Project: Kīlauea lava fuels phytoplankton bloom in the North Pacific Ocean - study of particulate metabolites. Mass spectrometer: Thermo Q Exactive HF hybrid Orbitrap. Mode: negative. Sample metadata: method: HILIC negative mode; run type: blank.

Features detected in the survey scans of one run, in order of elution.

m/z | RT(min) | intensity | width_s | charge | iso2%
199.1700 | 3.54 | 1.4e5 | 75 | - | -
60.9741 | 3.55 | 1.1e5 | 40 | - | -
238.1088 | 3.55 | 9.0e4 | 27 | - | -
192.9110 | 3.57 | 6.5e4 | 9 | - | -
112.9846 | 3.57 | 6.3e4 | 11 | - | -
234.8722 | 3.57 | 5.6e4 | 7 | - | -
411.0900 | 3.60 | 7.6e4 | 5 | - | -
227.7712 | 3.61 | 1.3e5 | 21 | - | -
151.0062 | 3.61 | 9.9e4 | 19 | - | -
156.9429 | 3.61 | 6.9e4 | 7 | - | -
238.8701 | 3.63 | 8.6e4 | 23 | - | -
92.0495 | 3.65 | 1.2e5 | 35 | - | -
82.9530 | 3.65 | 1.1e5 | 7 | - | -
135.0291 | 3.65 | 7.9e4 | 11 | - | -
128.0343 | 3.65 | 7.6e4 | 11 | - | -
206.1629 | 3.65 | 6.9e4 | 13 | - | -
206.0466 | 3.66 | 1.8e5 | 73 | - | -
141.0740 | 3.69 | 1.9e5 | 7 | - | -
61.0029 | 3.69 | 1.6e5 | 5 | - | -
256.0863 | 3.69 | 1.3e5 | 49 | - | -
79.9562 | 3.69 | 8.4e4 | 6 | - | -
72.9920 | 3.71 | 9.4e4 | 39 | - | -
226.1085 | 3.71 | 6.2e4 | 7 | - | -
101.0233 | 3.71 | 5.4e4 | 5 | - | -
193.0664 | 3.75 | 1.3e5 | 20 | - | -
61.0097 | 3.75 | 1.1e5 | 19 | - | -
74.9926 | 3.75 | 9.5e4 | 14 | - | -
338.9100 | 3.75 | 5.9e4 | 9 | - | -
221.0820 | 3.78 | 1.4e5 | 7 | - | -
61.0063 | 3.78 | 9.3e4 | 9 | - | -
60.9672 | 3.80 | 2.9e5 | 10 | - | -
129.0911 | 3.80 | 8.2e4 | 38 | - | -
184.0071 | 3.80 | 6.1e4 | 13 | - | -
111.0190 | 3.82 | 2.3e5 | 17 | - | -
117.0183 | 3.82 | 7.9e4 | 12 | - | -
292.8919 | 3.82 | 7.6e4 | 7 | - | -
136.9905 | 3.83 | 3.2e5 | 11 | - | -
186.1132 | 3.83 | 3.1e5 | 19 | - | -
128.9410 | 3.83 | 1.9e5 | 7 | - | -
61.0270 | 3.85 | 1.9e5 | 14 | - | -
60.9574 | 3.85 | 1.6e5 | 5 | - | -
325.1850 | 3.85 | 8.2e4 | 9 | - | -
215.0920 | 3.85 | 5.9e4 | 8 | - | -
115.0754 | 3.86 | 2.6e5 | 56 | - | -
164.0347 | 3.86 | 1.2e5 | 17 | - | -
152.0346 | 3.86 | 1.1e5 | 14 | - | -
148.1125 | 3.86 | 8.3e4 | 33 | - | -
129.0547 | 3.88 | 8.4e4 | 8 | - | -
60.9744 | 3.89 | 9.9e4 | 11 | - | -
237.8714 | 3.91 | 6.6e4 | 5 | - | -
96.9838 | 3.92 | 7.1e4 | 10 | - | -
249.9704 | 3.96 | 2.4e5 | 208 | - | -
426.8394 | 3.97 | 8.7e4 | 8 | - | -
192.9111 | 3.97 | 8.2e4 | 15 | - | -
60.9568 | 3.99 | 2.0e5 | 39 | - | -
60.9475 | 3.99 | 1.7e5 | 13 | - | -
355.0987 | 3.99 | 1.3e5 | 34 | - | -
228.0703 | 3.99 | 1.2e5 | 15 | - | -
74.9927 | 3.99 | 8.2e4 | 7 | - | -
265.1484 | 4.00 | 1.0e5 | 78 | - | -
238.1088 | 4.00 | 9.0e4 | 24 | - | -
156.9431 | 4.00 | 7.1e4 | 10 | - | -
208.9343 | 4.02 | 9.6e4 | 25 | - | -
151.0393 | 4.02 | 8.0e4 | 10 | - | -
98.0237 | 4.03 | 7.5e4 | 8 | - | -
211.2817 | 4.05 | 9.5e4 | 29 | - | -
428.8369 | 4.05 | 6.7e4 | 8 | - | -
112.9847 | 4.05 | 5.6e4 | 8 | - | -
233.1545 | 4.06 | 9.2e4 | 8 | - | -
124.9905 | 4.06 | 6.6e4 | 10 | - | -
184.0069 | 4.06 | 6.3e4 | 24 | - | -
366.0359 | 4.08 | 1.3e5 | 149 | - | -
60.9672 | 4.10 | 2.5e5 | 6 | - | -
311.1693 | 4.10 | 8.5e4 | 7 | - | -
134.9722 | 4.10 | 5.4e4 | 4 | - | -
146.0239 | 4.10 | 5.1e4 | 6 | - | -
61.0090 | 4.11 | 1.1e5 | 16 | - | -
60.9740 | 4.11 | 8.8e4 | 7 | - | -
61.0267 | 4.13 | 1.6e5 | 11 | - | -
174.9542 | 4.13 | 9.3e4 | 44 | - | -
87.0076 | 4.13 | 7.8e4 | 6 | - | -
234.8722 | 4.13 | 6.5e4 | 6 | - | -
238.8700 | 4.16 | 6.0e4 | 6 | - | -
61.0090 | 4.17 | 9.4e4 | 10 | - | -
206.1630 | 4.19 | 6.6e4 | 6 | - | -
61.0268 | 4.20 | 1.7e5 | 7 | - | -
134.8938 | 4.20 | 9.4e4 | 18 | - | -
212.8725 | 4.20 | 5.7e4 | 7 | - | -
260.1294 | 4.20 | 5.2e4 | 8 | - | -
79.9562 | 4.22 | 1.3e5 | 14 | - | -
112.9705 | 4.24 | 1.7e5 | 11 | - | -
137.0266 | 4.24 | 6.4e4 | 7 | - | -
325.1848 | 4.24 | 6.0e4 | 19 | - | -
60.9792 | 4.25 | 9.0e4 | 8 | - | -
322.0641 | 4.27 | 8.3e4 | 9 | - | -
61.0090 | 4.28 | 1.0e5 | 15 | - | -
238.8700 | 4.28 | 7.2e4 | 19 | - | -
132.8671 | 4.28 | 5.1e4 | 7 | - | -
95.9512 | 4.30 | 1.2e5 | 13 | - | -
200.0021 | 4.31 | 2.5e5 | 14 | - | -
228.0702 | 4.31 | 9.3e4 | 22 | - | -
188.0024 | 4.31 | 7.5e4 | 15 | - | -
60.9475 | 4.33 | 1.5e5 | 7 | - | -
233.1545 | 4.34 | 7.0e4 | 7 | - | -
84.9500 | 4.36 | 2.1e5 | 10 | - | -
214.0805 | 4.38 | 3.0e5 | 16 | - | -
60.9741 | 4.38 | 1.0e5 | 21 | - | -
212.8726 | 4.41 | 7.2e4 | 18 | - | -
72.9919 | 4.41 | 6.9e4 | 12 | - | -
61.0034 | 4.42 | 1.4e5 | 11 | - | -
61.0094 | 4.42 | 9.2e4 | 6 | - | -
117.0184 | 4.42 | 6.5e4 | 8 | - | -
146.0240 | 4.42 | 5.3e4 | 9 | - | -
238.1280 | 4.47 | 2.2e5 | 51 | - | -
473.2837 | 4.47 | 1.2e5 | 52 | - | -
428.8375 | 4.47 | 1.1e5 | 38 | - | -
235.9538 | 4.47 | 7.9e4 | 13 | - | -
185.0120 | 4.48 | 2.4e5 | 16 | - | -
338.9101 | 4.48 | 1.2e5 | 20 | - | -
250.1450 | 4.48 | 1.2e5 | 9 | - | -
60.9739 | 4.48 | 1.0e5 | 14 | - | -
61.0360 | 4.50 | 1.4e5 | 15 | - | -
233.1545 | 4.50 | 9.7e4 | 8 | - | -
260.1295 | 4.50 | 6.4e4 | 9 | - | -
214.0803 | 4.52 | 2.9e5 | 24 | - | -
61.0271 | 4.52 | 1.9e5 | 25 | - | -
211.2817 | 4.52 | 7.8e4 | 16 | - | -
61.0101 | 4.53 | 8.4e4 | 12 | - | -
140.0096 | 4.56 | 1.5e5 | 22 | - | -
151.0392 | 4.56 | 8.4e4 | 8 | - | -
91.0290 | 4.56 | 7.4e4 | 8 | - | -
83.0239 | 4.58 | 2.4e5 | 7 | - | -
426.8391 | 4.58 | 9.0e4 | 36 | - | -
194.0757 | 4.59 | 1.4e5 | 26 | - | -
338.9097 | 4.61 | 8.5e4 | 9 | - | -
411.0905 | 4.61 | 7.7e4 | 15 | - | -
60.9568 | 4.64 | 1.7e5 | 16 | - | -
87.0076 | 4.64 | 1.0e5 | 24 | - | -
106.9798 | 4.67 | 1.2e5 | 16 | - | -
135.0290 | 4.67 | 7.1e4 | 8 | - | -
129.0911 | 4.67 | 7.1e4 | 18 | - | -
61.0269 | 4.69 | 1.9e5 | 33 | - | -
118.9259 | 4.70 | 1.2e5 | 20 | - | -
227.7723 | 4.72 | 1.4e5 | 60 | - | -
355.0988 | 4.72 | 1.2e5 | 45 | - | -
156.9431 | 4.72 | 8.2e4 | 39 | - | -
109.0397 | 4.73 | 1.5e5 | 19 | - | -
115.0391 | 4.73 | 1.4e5 | 50 | - | -
78.9657 | 4.73 | 1.1e5 | 37 | - | -
92.0495 | 4.73 | 9.4e4 | 44 | - | -
192.9110 | 4.73 | 8.0e4 | 9 | - | -
93.0002 | 4.75 | 1.8e5 | 10 | - | -
325.1851 | 4.75 | 9.3e4 | 18 | - | -
348.8703 | 4.75 | 8.7e4 | 6 | - | -
61.0087 | 4.75 | 8.2e4 | 19 | - | -
60.9795 | 4.77 | 8.5e4 | 7 | - | -
239.1129 | 4.77 | 6.6e4 | 7 | - | -
196.9032 | 4.80 | 6.0e4 | 15 | - | -
228.0702 | 4.81 | 1.1e5 | 24 | - | -
235.9538 | 4.83 | 1.4e5 | 11 | - | -
346.8723 | 4.83 | 1.1e5 | 62 | - | -
206.1630 | 4.83 | 8.2e4 | 28 | - | -
134.0463 | 4.84 | 1.5e5 | 20 | - | -
235.1214 | 4.84 | 1.4e5 | 47 | - | -
473.2833 | 4.84 | 9.2e4 | 28 | - | -
137.0268 | 4.84 | 6.6e4 | 9 | - | -
72.9919 | 4.86 | 1.2e5 | 58 | - | -
74.9923 | 4.87 | 9.5e4 | 50 | - | -
148.1124 | 4.87 | 8.2e4 | 18 | - | -
172.0974 | 4.89 | 6.4e4 | 8 | - | -
83.0240 | 4.91 | 2.6e5 | 5 | - | -
240.8709 | 4.91 | 1.2e5 | 14 | - | -
292.8919 | 4.91 | 1.1e5 | 25 | - | -
226.1085 | 4.92 | 7.4e4 | 14 | - | -
192.9110 | 4.94 | 1.1e5 | 12 | - | -
233.1546 | 4.94 | 8.8e4 | 50 | - | -
129.0911 | 4.94 | 8.6e4 | 16 | - | -
107.0492 | 4.94 | 7.0e4 | 9 | - | -
154.0866 | 4.95 | 1.4e5 | 42 | - | -
310.9026 | 4.95 | 7.9e4 | 24 | - | -
214.0805 | 4.97 | 3.1e5 | 56 | - | -
338.9100 | 4.97 | 8.1e4 | 12 | - | -
135.0291 | 4.97 | 6.4e4 | 10 | - | -
60.9667 | 4.98 | 1.7e5 | 13 | - | -
265.1484 | 4.98 | 1.1e5 | 51 | - | -
174.9542 | 5.00 | 1.5e5 | 21 | - | -
61.0094 | 5.00 | 1.3e5 | 60 | - | -
208.9342 | 5.02 | 9.2e4 | 34 | - | -
60.9779 | 5.02 | 8.5e4 | 7 | - | -
250.1452 | 5.02 | 7.3e4 | 27 | - | -
237.8716 | 5.02 | 7.2e4 | 16 | - | -
74.9926 | 5.03 | 7.6e4 | 15 | - | -
60.9568 | 5.05 | 2.3e5 | 43 | - | -
240.8709 | 5.05 | 1.2e5 | 10 | - | -
98.0237 | 5.05 | 7.4e4 | 12 | - | -
325.1850 | 5.05 | 6.1e4 | 8 | - | -
60.9743 | 5.06 | 1.3e5 | 19 | - | -
109.0397 | 5.09 | 2.6e5 | 13 | - | -
132.0556 | 5.09 | 1.7e5 | 10 | - | -
155.9462 | 5.09 | 1.2e5 | 51 | - | -
